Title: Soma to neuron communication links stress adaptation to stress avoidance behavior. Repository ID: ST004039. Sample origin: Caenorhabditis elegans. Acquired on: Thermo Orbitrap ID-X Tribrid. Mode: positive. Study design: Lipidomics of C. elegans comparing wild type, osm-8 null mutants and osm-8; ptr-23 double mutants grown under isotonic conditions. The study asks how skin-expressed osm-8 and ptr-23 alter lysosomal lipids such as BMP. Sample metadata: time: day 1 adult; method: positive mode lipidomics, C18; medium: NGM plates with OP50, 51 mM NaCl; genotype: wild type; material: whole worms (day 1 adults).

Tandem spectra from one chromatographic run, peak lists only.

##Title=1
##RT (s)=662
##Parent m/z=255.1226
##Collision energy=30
50.1519=88
61.2982=82
72.3271=91
85.7762=84
98.5115=98
163.1170=100

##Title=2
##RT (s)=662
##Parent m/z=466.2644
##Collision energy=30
60.5517=82
70.1894=100
91.3052=90
91.4510=93
133.6037=87
157.8507=80
173.1685=85
205.0593=92

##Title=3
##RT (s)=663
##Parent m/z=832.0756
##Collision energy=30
124.9995=4
146.9814=28
184.0730=100
185.0767=5
518.3617=6
524.3132=12
589.4095=4
648.5101=19
649.5112=5
659.5001=18
660.5050=10
772.4962=5
783.4965=9
820.5939=4

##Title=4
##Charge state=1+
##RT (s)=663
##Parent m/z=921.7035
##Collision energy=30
184.0737=100
772.5936=43

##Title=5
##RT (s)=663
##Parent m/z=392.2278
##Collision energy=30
52.9870=15
96.3839=14
149.0230=100
150.0267=34

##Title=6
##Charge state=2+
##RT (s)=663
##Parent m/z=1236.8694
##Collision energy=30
184.0727=100
194.0166=21
490.1008=23
1036.5199=24
1210.9581=21
1410.7032=26

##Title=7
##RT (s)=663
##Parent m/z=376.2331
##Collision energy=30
54.7680=76
58.4898=70
59.9904=73
71.2613=76
233.6362=73
276.0231=100

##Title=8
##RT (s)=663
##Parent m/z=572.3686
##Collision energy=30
71.8382=94
177.7212=88
306.8969=100
469.0374=90

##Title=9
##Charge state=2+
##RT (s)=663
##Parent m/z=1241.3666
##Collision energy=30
184.0728=100
247.4162=4
439.9260=5
524.3101=15
659.5020=36
660.4989=5
783.4919=20
784.5037=11
820.5842=17
821.5884=6
842.5608=36
843.5742=14
1745.1031=5

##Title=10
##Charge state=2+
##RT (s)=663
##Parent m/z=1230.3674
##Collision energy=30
184.0745=100
248.2020=34
660.5002=32
666.7786=31
983.0838=33
2071.9956=43

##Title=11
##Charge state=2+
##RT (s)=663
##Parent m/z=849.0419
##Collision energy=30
184.0749=29
215.6581=19
290.8360=21
518.3610=54
524.2205=22
524.3113=100
525.3149=34

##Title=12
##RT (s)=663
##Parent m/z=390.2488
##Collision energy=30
59.8941=24
63.3847=29
78.7462=24
149.0234=100
164.5061=23
272.4642=31

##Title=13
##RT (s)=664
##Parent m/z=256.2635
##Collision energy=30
100.9359=22
123.8952=20
217.2064=20
256.2645=100

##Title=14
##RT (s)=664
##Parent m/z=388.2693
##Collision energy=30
66.9064=100
89.7342=99
94.2197=94
94.8883=97
151.7356=89
218.1177=91

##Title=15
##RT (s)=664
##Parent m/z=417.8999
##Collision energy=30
74.9128=82
169.7057=100
188.5313=98
227.0891=93
324.6393=96

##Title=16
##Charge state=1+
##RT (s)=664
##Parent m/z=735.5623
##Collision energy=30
184.0740=100
209.2114=42
219.0170=42
529.4696=47

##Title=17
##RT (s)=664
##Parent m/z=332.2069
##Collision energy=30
50.3564=75
62.7129=83
66.2436=74
71.5612=84
86.2269=69
252.6196=100

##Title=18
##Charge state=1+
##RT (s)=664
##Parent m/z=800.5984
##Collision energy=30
184.0730=100
185.0768=19
186.0775=27

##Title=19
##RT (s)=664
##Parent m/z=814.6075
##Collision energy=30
90.7248=70
184.0734=100
200.3764=76

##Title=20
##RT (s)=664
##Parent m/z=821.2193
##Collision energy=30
86.0962=3
184.0732=100
185.0763=4

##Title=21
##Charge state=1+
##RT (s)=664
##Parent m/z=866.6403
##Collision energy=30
128.8522=16
184.0735=100

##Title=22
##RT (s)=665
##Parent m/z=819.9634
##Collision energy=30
86.0962=3
184.0732=100

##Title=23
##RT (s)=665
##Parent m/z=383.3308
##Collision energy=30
50.1448=20
54.4780=21
89.9044=22
100.8012=22
104.0591=22
144.7312=22
199.6609=23
249.5453=20
262.4075=27
383.3307=100

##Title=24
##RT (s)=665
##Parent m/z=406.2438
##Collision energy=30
70.4160=100
84.6047=88
230.1293=90
233.7256=86
241.2405=89
280.4459=94

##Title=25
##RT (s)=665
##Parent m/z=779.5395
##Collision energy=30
163.0719=79
175.7551=90
208.6071=96
374.7066=100
462.4754=80

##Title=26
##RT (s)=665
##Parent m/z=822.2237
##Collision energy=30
86.0963=3
184.0733=100
185.0765=15

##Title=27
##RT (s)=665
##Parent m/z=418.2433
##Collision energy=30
100.0751=67
235.0086=100
267.9160=75
302.0681=73

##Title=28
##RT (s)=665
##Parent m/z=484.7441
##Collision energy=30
57.1496=100
79.0855=80
96.6800=80
148.9242=98
203.7272=85

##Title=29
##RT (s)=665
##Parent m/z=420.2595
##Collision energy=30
83.8667=86
103.1312=76
108.9887=89
111.8953=91
131.8956=92
138.1165=80
158.1694=81
231.2115=77
272.3327=77
298.0760=76
351.3233=100
359.0250=94
373.7103=83
387.1146=90

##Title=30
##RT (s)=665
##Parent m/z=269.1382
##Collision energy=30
72.7818=93
90.6905=100
110.7506=81

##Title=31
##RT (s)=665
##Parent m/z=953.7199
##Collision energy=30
184.0733=98
226.6581=100
552.6003=87
709.3703=93

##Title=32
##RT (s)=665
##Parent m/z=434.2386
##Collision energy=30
50.3599=76
58.7263=76
138.2086=93
139.3634=100
177.5617=86
240.2862=76
245.7328=81
315.1811=88

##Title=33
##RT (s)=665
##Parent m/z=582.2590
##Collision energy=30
68.9405=86
71.0496=84
144.1884=100
395.1902=98

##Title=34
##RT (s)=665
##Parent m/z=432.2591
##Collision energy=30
59.8185=82
73.9349=86
111.3809=88
161.9797=100
167.7462=89
288.7383=83

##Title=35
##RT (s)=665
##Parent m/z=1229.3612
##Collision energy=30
184.0719=100
277.1729=20
295.9882=19
367.9268=18
546.4362=22

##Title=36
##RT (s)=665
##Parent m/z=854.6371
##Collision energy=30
181.6212=16
184.0727=100
240.8615=18

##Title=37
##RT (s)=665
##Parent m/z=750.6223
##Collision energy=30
91.4892=34
123.1937=42
184.0738=100
316.9946=34

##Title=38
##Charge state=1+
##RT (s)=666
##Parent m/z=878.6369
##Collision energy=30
184.0730=100
185.0762=2
820.5839=6

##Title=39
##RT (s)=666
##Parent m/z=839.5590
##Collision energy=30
107.1015=26
184.0735=37
213.7863=29
518.3612=70
524.3143=100
595.1828=27

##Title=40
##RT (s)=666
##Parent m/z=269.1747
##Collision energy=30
54.9008=84
64.9446=86
72.4070=100
90.6967=94
143.7831=89
250.0396=88
252.6607=88

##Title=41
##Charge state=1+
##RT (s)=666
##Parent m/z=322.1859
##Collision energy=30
68.3722=100
179.4576=95
259.3256=94
298.4546=92

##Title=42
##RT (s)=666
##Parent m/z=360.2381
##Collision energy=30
51.9369=94
56.4292=100
72.3445=93
191.7865=82
220.2308=99

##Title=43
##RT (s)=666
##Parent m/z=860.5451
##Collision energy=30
141.3293=99
145.6660=83
149.2540=100
155.8698=90
161.0049=91
270.3047=89

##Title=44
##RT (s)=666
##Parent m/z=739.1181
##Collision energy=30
142.0179=5
184.0729=100
337.3104=5
578.1885=5

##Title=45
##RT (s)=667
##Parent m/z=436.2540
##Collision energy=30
65.0049=96
149.0238=100
169.9748=98
313.7608=86
313.8088=95

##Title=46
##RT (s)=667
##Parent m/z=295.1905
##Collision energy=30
108.4206=88
120.4759=100
152.7188=91
163.3199=96

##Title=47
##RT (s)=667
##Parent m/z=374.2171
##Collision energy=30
56.9426=100
60.3820=97
233.0719=100

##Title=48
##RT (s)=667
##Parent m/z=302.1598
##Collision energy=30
50.9469=81
55.3866=89
57.8773=85
63.3025=100
82.2693=81
206.1885=73
207.4604=81

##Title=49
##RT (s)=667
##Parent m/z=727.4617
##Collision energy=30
145.6583=28
197.6533=25
202.2169=25
587.5035=100

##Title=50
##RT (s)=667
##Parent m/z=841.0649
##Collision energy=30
177.5732=29
184.0737=100
204.9686=28
218.7571=29
496.6384=36

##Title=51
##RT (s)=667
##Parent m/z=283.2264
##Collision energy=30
58.7069=76
74.6108=82
96.0804=87
99.6581=85
163.0073=82
272.3603=100
276.5697=84

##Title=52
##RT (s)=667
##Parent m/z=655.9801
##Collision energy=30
205.1695=89
499.8238=100
520.7822=100
530.4202=95

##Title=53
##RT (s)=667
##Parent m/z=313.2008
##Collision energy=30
78.7843=90
163.2949=100
163.4897=86

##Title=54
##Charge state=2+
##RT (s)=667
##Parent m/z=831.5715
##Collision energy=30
184.0733=100
518.3632=5
524.3159=8
648.5038=22
659.5045=27
660.5035=11
772.4948=7
783.4919=17
784.4941=5
820.5819=8
831.5734=8
842.5623=19
843.5611=7
991.9033=5

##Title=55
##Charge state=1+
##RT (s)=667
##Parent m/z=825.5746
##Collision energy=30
102.0551=16
184.0728=100
185.0767=36
186.0781=39
187.0815=10
396.0747=8
442.5336=6

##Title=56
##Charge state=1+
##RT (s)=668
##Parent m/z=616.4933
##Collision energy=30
91.7315=56
174.5340=50
297.2421=100
339.6573=48

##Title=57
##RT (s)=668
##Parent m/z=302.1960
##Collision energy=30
54.1780=80
56.6912=69
59.9915=100
81.1998=71
141.4589=83
223.3082=70
268.7962=73

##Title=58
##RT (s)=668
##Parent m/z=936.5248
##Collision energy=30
184.0735=56
300.0139=100
449.7301=21
500.9401=20
524.3165=57

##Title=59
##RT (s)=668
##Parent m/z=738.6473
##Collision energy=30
117.1175=5
184.0732=100
239.1702=5
279.3284=5
684.1473=5

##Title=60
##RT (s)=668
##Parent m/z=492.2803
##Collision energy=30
54.2354=89
57.2398=81
59.0942=80
64.0338=79
66.0975=96
97.5274=100
130.2318=82
160.3952=86
193.9635=83
404.5195=95

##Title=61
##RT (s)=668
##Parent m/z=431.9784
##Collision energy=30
58.7779=88
61.6799=100
83.0997=75
93.3019=85
122.2707=76
222.9279=83

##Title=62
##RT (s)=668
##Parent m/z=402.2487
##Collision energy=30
54.6512=85
57.3536=95
70.3671=100
94.9366=85
133.5036=93
215.7210=94
301.1755=86

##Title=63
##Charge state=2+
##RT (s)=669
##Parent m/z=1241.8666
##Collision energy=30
184.0732=100
198.4394=10
215.3182=11
524.3166=19
659.5059=35
660.5032=24
783.4985=29
820.5836=23
842.5608=30
843.5612=13
1270.5446=12
1913.5396=14

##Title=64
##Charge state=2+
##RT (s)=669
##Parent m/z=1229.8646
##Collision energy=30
184.0731=100
476.5401=9
635.5010=11
659.5004=23
660.5076=14
737.7318=9
783.4835=13
820.5948=12
842.5634=21
1294.4131=11
2383.7158=10

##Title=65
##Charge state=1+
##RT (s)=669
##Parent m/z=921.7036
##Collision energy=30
184.0720=100
192.1745=57
355.3554=46
435.8387=46
482.3652=46

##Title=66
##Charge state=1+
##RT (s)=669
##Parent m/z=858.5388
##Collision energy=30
184.0737=100
278.6888=60
379.1040=72
540.7448=65

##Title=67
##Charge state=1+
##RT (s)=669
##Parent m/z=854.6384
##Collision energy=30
184.0730=100
185.0768=13
690.3016=5
797.5822=6
817.1547=4

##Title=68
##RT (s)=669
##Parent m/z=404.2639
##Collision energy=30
67.3368=100
174.8585=88
187.7695=97

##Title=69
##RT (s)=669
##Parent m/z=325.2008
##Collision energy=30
59.0843=93
70.5285=92
83.3213=80
169.1035=83
169.3423=100
303.3684=90

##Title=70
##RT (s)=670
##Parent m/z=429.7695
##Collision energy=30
51.9657=88
142.2269=86
246.7414=100
293.4207=95
303.8608=82

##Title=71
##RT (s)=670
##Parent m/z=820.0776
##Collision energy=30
86.0962=3
184.0733=100

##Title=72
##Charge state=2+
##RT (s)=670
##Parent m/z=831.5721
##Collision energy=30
184.0728=100
185.0768=11
191.9085=9
248.9121=12
268.5316=9
433.0486=9
524.3165=18
544.0040=10
616.5474=15
617.7660=10
649.5066=20
773.5013=12

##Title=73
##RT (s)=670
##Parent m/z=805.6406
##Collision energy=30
86.0967=4
153.5560=3
184.0731=100

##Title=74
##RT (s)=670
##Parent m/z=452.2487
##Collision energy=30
51.1288=79
51.2995=73
51.4790=82
61.1589=91
90.9858=89
133.0861=100
146.7994=87
270.5251=94
289.6410=90

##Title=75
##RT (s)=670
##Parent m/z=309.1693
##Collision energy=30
54.0854=100
67.9952=84
79.9459=89
100.0847=83
134.1434=86

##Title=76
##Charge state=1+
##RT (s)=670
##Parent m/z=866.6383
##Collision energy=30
117.5039=11
184.0729=100
204.1748=11
849.0098=12

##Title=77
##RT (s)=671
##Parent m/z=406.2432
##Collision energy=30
92.7742=100
100.2448=82
133.5727=83

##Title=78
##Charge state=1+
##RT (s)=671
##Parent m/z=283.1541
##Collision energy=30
117.4903=91
195.6735=97
237.5295=100

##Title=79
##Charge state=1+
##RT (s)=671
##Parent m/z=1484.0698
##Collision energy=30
184.0731=100
250.8142=11
302.7121=12
354.1526=11
607.8370=11
820.5773=15
871.8361=14
913.6610=12
978.3977=12

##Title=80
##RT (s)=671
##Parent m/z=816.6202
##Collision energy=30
109.1008=4
119.1232=4
134.8473=4
184.0731=100
285.1913=3
355.7433=5
428.0601=4
601.5226=4
758.5749=11

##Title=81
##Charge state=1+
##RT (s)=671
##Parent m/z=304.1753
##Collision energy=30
76.0264=95
136.1331=100
153.4871=95
195.1982=92

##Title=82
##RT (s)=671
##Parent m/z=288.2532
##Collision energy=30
88.0762=76
89.1248=47
106.0858=100
113.0592=51
119.0880=50
137.0931=44
149.0628=45
179.1549=42
196.2368=42
288.2560=55

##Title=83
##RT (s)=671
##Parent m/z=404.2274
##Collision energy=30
60.4584=100
73.9723=84
82.7562=85
162.4780=83

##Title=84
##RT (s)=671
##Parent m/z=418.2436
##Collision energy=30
78.2411=81
87.4126=75
221.4057=67
224.3791=100
344.7306=78
366.6365=92

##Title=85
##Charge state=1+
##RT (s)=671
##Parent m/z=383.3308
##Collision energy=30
52.8554=21
67.2404=29
69.6326=23
98.6911=24
115.1308=24
141.8104=24
190.3122=27
383.3298=100

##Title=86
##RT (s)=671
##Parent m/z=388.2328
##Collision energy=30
56.9745=55
88.1121=100
111.9777=59
258.8833=65

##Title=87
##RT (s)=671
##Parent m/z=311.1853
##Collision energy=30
50.1798=87
62.5214=85
200.2443=96
264.8639=100

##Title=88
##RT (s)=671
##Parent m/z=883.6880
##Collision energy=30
104.0919=36
109.4441=34
140.5692=46
184.0735=100
253.5022=51

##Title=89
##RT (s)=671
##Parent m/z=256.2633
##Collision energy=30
54.5257=20
66.0697=18
173.8741=19
256.2624=100

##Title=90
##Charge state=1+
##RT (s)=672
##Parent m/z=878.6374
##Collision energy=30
184.0731=100
185.0765=2
679.3160=2
820.5869=6

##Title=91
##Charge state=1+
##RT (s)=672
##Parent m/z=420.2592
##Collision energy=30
72.7639=90
86.3949=94
225.0580=100
